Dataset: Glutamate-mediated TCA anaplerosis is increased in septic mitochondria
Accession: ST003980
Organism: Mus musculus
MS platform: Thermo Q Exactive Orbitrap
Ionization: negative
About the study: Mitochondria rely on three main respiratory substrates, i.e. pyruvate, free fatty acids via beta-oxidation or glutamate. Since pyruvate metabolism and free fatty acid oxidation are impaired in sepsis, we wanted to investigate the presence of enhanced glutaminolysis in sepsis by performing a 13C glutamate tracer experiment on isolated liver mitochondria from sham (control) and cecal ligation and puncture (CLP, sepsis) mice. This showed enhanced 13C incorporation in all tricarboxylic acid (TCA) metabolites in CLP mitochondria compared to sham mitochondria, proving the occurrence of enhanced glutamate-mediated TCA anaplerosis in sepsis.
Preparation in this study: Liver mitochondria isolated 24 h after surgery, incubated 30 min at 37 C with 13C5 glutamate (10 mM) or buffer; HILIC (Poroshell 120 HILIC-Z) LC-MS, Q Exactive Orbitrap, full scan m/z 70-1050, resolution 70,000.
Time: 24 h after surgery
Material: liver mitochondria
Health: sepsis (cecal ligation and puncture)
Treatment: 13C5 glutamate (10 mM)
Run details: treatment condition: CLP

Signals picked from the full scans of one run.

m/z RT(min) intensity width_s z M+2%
513.430 24.64 2.1e5 9 1 -
285.257 24.64 2.1e5 5 - -
241.157 24.69 4.5e5 8 - -
297.219 24.69 3.6e5 8 - -
353.282 24.70 8.5e5 10 1 -
428.315 24.72 2.5e5 9 1 -
214.182 24.73 2.7e6 188 - -
300.255 24.73 2.4e6 10 1 -
142.124 24.73 1.3e6 10 - -
223.096 24.73 6.6e5 9 1 -
169.124 24.73 3.6e5 9 1 -
223.146 24.74 4.9e5 7 1 -
274.203 24.75 1.2e6 9 1 -
103.040 24.76 3.6e6 251 - -
244.156 24.76 4.0e5 19 1 -
155.119 24.77 2.2e5 14 - -
211.135 24.78 4.2e6 12 - -
94.030 24.78 8.6e5 418 - -
387.028 24.78 7.6e5 171 - -
298.203 24.81 4.1e5 8 1 -
228.161 24.82 8.6e5 7 1 -
185.130 24.82 4.8e5 9 - -
207.103 24.87 2.9e5 6 - -
229.157 24.87 2.3e5 7 - -
173.119 24.88 2.5e5 8 - -
376.137 24.89 2.9e5 14 - -
490.242 24.89 2.3e5 14 - -
430.145 24.89 2.0e5 18 - -
472.156 24.90 6.1e5 14 - -
390.152 24.91 4.1e6 14 1 -
408.238 24.91 1.2e6 9 1 -
249.033 24.91 7.6e5 6 1 -
352.175 24.91 7.0e5 10 1 -
566.456 24.91 4.7e5 10 1 -
573.279 24.91 2.9e5 8 1 -
806.414 24.91 2.1e5 5 1 -
264.162 24.91 2.1e5 9 - -
493.330 24.91 2.0e5 5 - -
724.413 24.92 4.4e6 6 1 10
557.284 24.92 1.9e6 8 1 -
973.541 24.92 1.2e6 6 1 14
294.133 24.92 8.0e5 11 1 -
266.177 24.92 5.8e5 13 - -
386.256 24.92 2.9e5 9 - -
639.287 24.92 2.4e5 8 1 -
87.045 24.93 4.9e6 3 - -
240.161 24.93 2.2e6 2 - -
311.124 24.93 5.9e5 9 1 -
284.105 24.93 5.8e5 7 1 38
227.143 24.93 5.1e5 6 - -
262.123 24.93 3.2e5 6 - -
182.156 24.93 1.2e6 8 1 -
436.221 24.93 9.8e5 9 1 -
126.129 24.93 6.9e5 8 1 -
124.041 24.93 5.7e5 3 - -
99.009 24.93 2.4e5 249 - -
155.033 24.94 7.9e5 10 - -
226.141 24.94 6.9e5 6 - -
322.165 24.94 4.3e5 10 1 -
346.095 24.94 3.2e5 9 - -
73.029 24.96 4.3e5 5 - -
437.304 24.97 1.5e6 7 1 -
246.127 24.99 3.6e5 10 - -
226.153 24.99 3.5e5 8 - -
258.172 24.99 3.1e5 9 1 -
296.188 24.99 2.8e5 7 1 -
73.028 24.99 2.8e5 2 - -
240.161 25.00 4.6e6 6 1 -
139.077 25.00 1.8e6 6 - -
292.154 25.00 1.4e6 11 1 -
211.148 25.00 1.3e6 8 1 12
209.068 25.00 9.3e5 11 1 -
200.130 25.00 6.3e5 8 - -
152.072 25.00 5.5e5 9 - -
154.088 25.00 5.1e5 13 - -
166.088 25.00 2.3e5 11 - -
138.056 25.00 2.1e5 9 - -
124.041 25.01 1.1e6 9 1 -
269.089 25.01 1.0e6 112 - -
96.960 25.01 9.0e5 5 - -
274.105 25.01 3.1e5 14 - -
282.172 25.02 7.0e5 15 1 -
244.156 25.02 5.8e5 8 - -
223.021 25.03 1.8e6 3 - -
210.158 25.04 6.4e5 8 - -
199.135 25.05 1.7e6 11 1 3
210.156 25.06 1.6e6 7 1 -
210.161 25.06 2.9e5 4 - -
366.264 25.09 3.3e5 24 1 -
347.235 25.19 1.2e6 8 1 -
185.119 25.19 2.0e5 13 - -
236.097 25.20 4.8e6 6 1 4
574.388 25.20 2.2e5 7 1 -
312.183 25.21 4.1e5 9 1 -
87.045 25.24 4.8e6 4 - -
142.124 25.27 1.1e6 8 1 -
200.166 25.27 7.9e5 9 1 -
205.088 25.27 5.4e5 7 1 -
415.319 25.27 2.0e5 11 - -
157.107 25.30 9.6e5 17 1 -
353.282 25.30 9.2e5 9 1 -
400.328 25.30 2.8e5 30 - -
241.107 25.33 2.4e6 184 1 -
73.030 25.33 1.1e6 18 - -
143.022 25.33 2.0e5 210 - -
227.130 25.36 4.2e5 9 - -
324.180 25.36 3.6e5 8 1 -
264.159 25.37 3.2e5 7 1 -
343.261 25.39 6.1e5 9 1 -
296.188 25.39 3.6e5 27 1 -
237.162 25.39 2.5e5 9 - -
150.012 25.41 3.7e5 7 - -
210.146 25.41 3.3e5 23 - -
361.203 25.41 3.2e5 6 1 -
229.145 25.42 2.8e6 7 1 -
243.172 25.43 2.3e6 8 1 -
134.007 25.44 4.0e6 2 - -
311.199 25.44 3.7e6 8 1 -
138.093 25.44 2.9e5 8 - -
210.147 25.44 2.3e5 5 - -
325.176 25.44 2.3e5 7 - -
134.007 25.47 5.0e6 5 1 5
165.980 25.47 1.0e6 7 1 10
150.002 25.47 1.0e6 6 1 4
268.193 25.47 6.1e5 9 1 -
252.017 25.47 5.8e5 6 1 10
227.091 25.47 3.4e5 183 - -
298.203 25.48 2.9e6 8 1 -
223.021 25.49 2.5e6 210 1 -
140.109 25.49 5.9e5 11 1 -
373.272 25.49 3.6e5 8 1 -
334.020 25.49 3.2e5 6 1 -
293.138 25.49 2.9e5 8 - -
323.110 25.50 4.3e5 154 - -
209.005 25.50 2.0e5 171 - -
345.017 25.51 5.9e5 183 - -
280.160 25.51 3.8e5 120 - -
236.097 25.54 3.1e6 7 1 4
231.161 25.54 1.2e6 7 1 -
173.119 25.54 9.0e5 10 - -
215.130 25.54 3.2e5 33 - -
213.150 25.54 2.9e5 10 - -
309.181 25.54 2.8e5 26 1 -
233.117 25.55 5.9e5 8 1 -
280.193 25.56 5.8e5 12 1 -
87.045 25.57 4.9e6 13 - -
210.146 25.58 2.0e5 9 - -
310.165 25.59 3.9e5 8 1 -
347.235 25.60 1.7e6 8 1 -
158.119 25.60 1.2e6 11 1 -
239.141 25.61 6.1e5 7 1 -
241.165 25.61 3.1e5 9 - -
110.976 25.64 3.4e6 215 - -
227.177 25.64 3.0e6 23 1 -
340.250 25.64 2.9e6 8 1 -
209.096 25.64 4.3e5 7 - -
253.146 25.67 4.9e5 7 1 -
209.156 25.67 2.4e5 7 - -
256.156 25.68 3.9e5 9 1 -
283.240 25.69 6.8e5 11 1 -
330.230 25.69 3.3e5 9 1 -
141.092 25.70 3.5e6 9 1 -
223.096 25.71 1.3e6 8 1 -
415.319 25.71 2.8e5 8 1 -
305.099 25.71 2.6e5 8 - -
367.298 25.74 8.7e5 11 1 -
183.140 25.74 6.2e5 10 - -
268.229 25.74 2.5e5 8 1 -
193.088 25.74 2.4e5 18 - -
455.315 25.74 2.0e5 8 - -
239.177 25.75 1.9e6 8 - -
166.088 25.75 2.9e5 9 - -
165.129 25.75 2.3e5 11 - -
87.045 25.76 4.2e6 2 - -
299.271 25.76 3.6e5 15 - -
287.145 25.78 8.4e5 28 1 -
87.045 25.79 4.8e6 5 - -
240.181 25.79 2.4e5 8 - -
284.188 25.82 5.1e5 10 1 -
131.072 25.82 2.1e5 9 - -
228.161 25.83 3.6e6 9 1 -
310.165 25.83 4.4e5 7 - -
212.166 25.83 3.8e5 15 1 -
185.119 25.83 3.0e5 9 - -
380.207 25.87 4.6e5 7 1 -
214.182 25.88 2.6e6 319 1 -
96.960 25.89 1.0e6 210 - -
98.061 25.89 9.4e5 36 1 -
263.013 25.89 6.1e5 184 - -
280.160 25.89 3.7e5 24 - -
252.161 25.89 2.4e5 8 - -
307.115 25.89 2.1e5 7 - -
143.108 25.90 4.1e6 7 1 -
185.044 25.90 7.6e5 187 - -
172.098 25.90 4.9e5 16 - -
277.146 25.90 4.7e5 5 1 -
127.002 25.91 1.1e6 216 - -
225.112 25.91 8.0e5 7 1 -
304.066 25.91 4.1e5 6 1 -
312.183 25.91 3.0e5 7 1 -
303.006 25.91 2.3e5 124 - -
193.091 25.93 8.9e5 7 1 -
281.224 25.93 4.9e5 8 1 -
207.140 25.93 2.0e5 7 - -
293.188 25.94 8.3e5 9 1 -
252.198 25.94 2.2e5 9 - -
296.188 25.97 6.6e5 12 - -
427.021 25.98 2.0e5 147 - -
280.160 26.01 3.7e5 12 - -
305.083 26.01 3.4e5 14 1 -
284.188 26.01 2.6e5 8 1 -
404.257 26.02 2.3e5 9 - -
371.257 26.02 2.3e5 12 1 -
322.165 26.03 2.4e6 7 1 -
170.119 26.03 1.5e6 8 1 -
404.168 26.03 7.0e5 7 1 -
314.198 26.04 5.6e5 8 1 -
188.112 26.05 2.9e5 7 - -
209.155 26.06 1.4e6 7 1 -
253.146 26.06 1.2e6 7 1 -
236.079 26.06 2.5e5 7 - -
335.149 26.06 2.0e5 7 - -
257.188 26.08 2.7e5 14 - -
427.356 26.10 2.8e5 10 1 -
367.334 26.10 2.3e5 9 1 -
321.129 26.13 1.5e6 11 1 -
279.161 26.13 2.8e5 6 - -
229.145 26.14 2.7e5 11 - -
329.250 26.16 3.4e5 38 - -
342.302 26.16 3.2e5 9 1 -
327.219 26.16 2.5e5 6 - -
359.256 26.17 2.4e5 12 - -
226.182 26.19 3.6e6 11 1 -
286.203 26.19 1.4e6 11 1 -
318.230 26.19 7.5e5 11 1 -
87.045 26.20 4.8e6 2 - -
294.185 26.20 3.9e5 10 1 -
343.261 26.21 1.6e6 8 1 -
283.240 26.21 8.1e5 9 - -
339.230 26.21 3.7e5 6 1 -
319.217 26.22 2.3e5 9 - -
329.234 26.23 2.3e5 10 1 -
296.188 26.24 5.2e5 8 - -
286.167 26.24 2.4e5 7 - -
87.045 26.25 5.0e6 4 - -
230.177 26.25 3.5e6 12 1 -
187.135 26.25 3.8e5 7 - -
298.276 26.25 2.8e5 9 - -
266.154 26.25 2.3e5 9 - -
208.135 26.26 5.6e5 10 1 -
252.074 26.26 4.1e5 6 1 -
298.203 26.28 4.4e6 6 1 -
145.087 26.28 2.5e6 8 1 -
380.207 26.29 7.3e5 6 1 -
87.045 26.31 5.0e6 6 - -
227.130 26.31 4.1e6 7 1 -
183.140 26.31 1.2e6 7 1 -
213.150 26.31 5.9e5 12 1 -
102.056 26.31 2.3e5 26 - -
241.050 26.35 5.0e5 5 - -
315.182 26.35 3.4e5 6 1 -
363.230 26.35 2.0e5 6 1 -
143.108 26.36 2.2e6 3 - -
225.112 26.38 4.5e5 7 1 -
282.209 26.39 8.6e5 13 1 -
329.250 26.41 4.3e5 19 - -
371.257 26.44 5.0e5 8 1 -
195.140 26.44 2.7e5 20 1 16
223.135 26.44 2.5e5 9 - -
251.214 26.44 2.4e5 11 1 -
223.182 26.45 8.0e5 8 1 -
297.048 26.45 5.2e5 8 - -
215.166 26.45 3.5e5 9 - -
337.287 26.45 2.9e5 11 - -
279.209 26.46 1.4e6 9 1 -
445.189 26.48 5.9e5 6 1 -
296.188 26.48 3.7e5 12 - -
87.045 26.49 5.0e6 12 - -
242.177 26.49 1.5e6 7 1 -
186.151 26.49 2.5e5 16 - -
243.172 26.49 2.5e5 15 - -
301.113 26.51 2.1e5 6 - -
281.224 26.52 3.2e6 9 1 -
222.187 26.52 2.4e5 7 - -
224.029 26.53 6.2e5 7 - -
252.198 26.53 2.3e5 11 - -
223.029 26.54 4.3e6 8 1 11
239.061 26.54 3.0e6 8 1 10
240.060 26.54 4.5e5 8 - -
192.140 26.54 3.0e5 15 - -
296.188 26.55 8.3e5 8 1 -
228.161 26.56 2.2e6 9 1 -
310.204 26.57 6.6e5 6 1 -
87.045 26.59 4.9e6 5 - -
334.251 26.59 7.3e5 8 - -
415.319 26.59 2.8e5 13 - -
229.145 26.62 2.5e5 21 - -
167.145 26.62 2.0e5 8 - -
342.266 26.64 8.3e5 8 1 -
145.087 26.66 4.9e6 2 - -
243.161 26.67 2.2e6 6 1 -
265.143 26.67 6.1e5 6 1 -
383.293 26.67 2.5e5 8 1 -
380.207 26.69 2.4e6 6 1 2
187.135 26.69 1.2e6 8 1 -
462.210 26.70 6.1e5 6 1 -
295.204 26.70 6.0e5 9 1 -
314.198 26.70 4.8e5 7 1 -
270.245 26.70 3.5e5 12 - -
411.288 26.70 2.0e5 8 - -
467.276 26.71 3.9e5 7 1 -
185.119 26.77 3.4e5 6 - -
207.140 26.79 6.2e5 6 1 -
309.219 26.80 5.8e5 9 - -
227.166 26.80 3.0e5 8 - -
253.193 26.80 2.1e5 8 - -
169.049 26.81 8.1e5 212 - -
211.135 26.83 3.4e6 8 1 -
266.214 26.83 3.1e6 8 1 -
326.235 26.83 2.8e6 8 1 2
167.145 26.83 6.4e5 8 1 -
225.162 26.83 6.1e5 8 - -
140.109 26.84 3.7e6 8 1 -
299.235 26.84 3.6e6 18 1 -
194.156 26.84 2.5e6 9 1 -
383.257 26.84 1.1e6 7 1 -
280.193 26.84 1.0e6 9 1 9
401.340 26.84 9.8e5 12 1 -
381.238 26.84 4.4e5 17 1 -
302.190 26.84 3.6e5 7 1 36
154.064 26.84 2.6e5 5 - -
209.155 26.84 2.1e5 6 - -
547.330 26.85 7.8e5 7 1 8
272.188 26.85 4.2e5 7 - -
343.233 26.85 3.2e5 9 - -
318.185 26.86 3.5e5 8 - -
246.982 26.87 2.6e5 144 - -
87.045 26.88 4.7e6 9 - -
339.303 26.88 2.0e6 12 1 -
239.068 26.88 8.2e5 5 1 -
375.280 26.88 3.2e5 9 1 -
223.084 26.88 2.3e5 79 - -
283.105 26.88 2.2e5 66 - -
142.124 26.88 1.5e6 6 1 -
113.022 26.88 9.0e5 175 - -
181.010 26.88 4.3e5 170 - -
198.187 26.89 3.5e6 6 1 -
318.981 26.89 4.0e5 6 - -
324.180 26.89 2.7e5 6 1 -
406.184 26.90 2.9e5 6 - -
214.146 26.90 2.1e5 6 - -
367.262 26.91 3.2e5 6 1 -
99.007 26.91 2.4e5 120 - -
345.277 26.92 2.7e5 16 - -
353.246 26.93 7.5e5 12 1 -
221.155 26.94 3.7e6 6 1 -
375.180 26.94 1.8e6 6 1 -
220.148 26.94 1.8e6 6 1 3
256.193 26.94 9.0e5 6 1 -
457.184 26.94 3.6e5 6 1 -
251.166 26.94 3.2e5 7 1 -
239.166 26.94 2.1e5 8 - -
312.292 26.95 1.4e6 8 1 -
191.108 26.95 1.2e6 6 - -
167.108 26.95 2.2e5 8 - -
251.052 26.96 2.0e5 203 - -
155.108 26.99 4.1e5 6 - -
254.177 26.99 3.0e5 15 - -
299.187 26.99 2.5e5 10 - -
310.204 26.99 2.4e5 8 1 -
353.282 26.99 2.4e5 8 - -
155.072 26.99 2.1e5 13 - -
127.077 26.99 2.1e5 15 - -
87.045 27.00 4.5e6 5 - -
227.130 27.00 3.1e5 8 - -
264.198 27.00 2.4e5 12 - -
374.246 27.01 6.7e5 7 1 -
309.172 27.01 5.8e5 6 1 -
434.268 27.01 2.2e5 8 1 -
395.330 27.02 2.4e5 8 1 -
312.183 27.03 2.9e5 26 - -
87.045 27.04 4.4e6 2 - -
342.230 27.06 2.9e6 9 1 -
266.177 27.07 1.0e6 9 - -
367.298 27.07 2.0e5 20 - -
87.045 27.08 4.5e6 4 - -
343.261 27.08 2.3e6 8 1 -
283.240 27.08 1.3e6 7 1 -
318.185 27.08 5.0e5 9 1 -
319.217 27.08 4.5e5 8 1 31
239.130 27.09 3.0e6 6 1 -
195.140 27.09 2.6e6 6 1 -
154.064 27.09 2.3e5 5 - -
321.133 27.11 2.5e5 6 - -
411.288 27.13 2.2e5 12 1 -
328.214 27.15 2.4e5 13 1 -
223.135 27.15 2.1e5 8 - -
320.201 27.16 1.7e6 8 1 29
183.140 27.16 6.8e5 8 1 -
444.335 27.16 3.0e5 8 - -
